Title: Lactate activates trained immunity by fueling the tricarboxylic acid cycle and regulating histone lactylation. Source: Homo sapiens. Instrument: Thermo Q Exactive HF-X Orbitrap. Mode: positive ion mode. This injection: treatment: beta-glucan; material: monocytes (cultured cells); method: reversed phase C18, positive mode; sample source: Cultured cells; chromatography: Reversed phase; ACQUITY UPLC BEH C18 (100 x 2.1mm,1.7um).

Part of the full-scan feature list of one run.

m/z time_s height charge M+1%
118.9673 6 1.4e4 - -
136.0215 7 3.2e3 - -
145.0494 10 2.8e5 - -
159.9727 10 4.0e3 - -
143.9589 12 3.0e5 - -
129.0738 12 4.4e3 - -
101.1073 12 3.5e3 - -
118.9492 12 3.2e3 - -
132.9515 13 3.9e3 - -
114.0662 14 4.1e5 - -
87.0634 14 3.4e3 - -
73.0648 16 3.0e5 - -
157.0607 16 4.5e3 - -
148.9532 16 4.1e3 - -
141.9990 16 3.5e3 - -
146.9814 17 9.5e3 - -
133.0759 19 4.2e3 - -
159.9733 21 4.9e3 - -
87.0998 21 3.5e3 - -
115.9394 21 3.5e3 - -
145.0494 22 3.0e5 - -
118.9673 22 1.8e4 - -
86.0247 22 4.0e3 - -
89.4653 22 3.8e3 - -
149.9645 22 3.8e3 - -
114.0634 22 3.5e3 - -
155.1178 22 3.4e3 - -
120.0443 22 3.2e3 - -
114.0733 24 4.2e3 - -
117.0658 24 4.1e3 - -
128.9549 24 3.9e3 - -
88.0194 25 1.2e4 - -
146.9815 25 9.1e3 - -
145.0494 27 2.7e5 - -
158.9722 28 9.0e4 - -
113.9615 28 5.0e3 - -
144.9567 28 4.8e3 - -
148.0603 28 3.6e3 - -
129.1385 30 1.3e5 - -
112.1120 30 8.3e4 - -
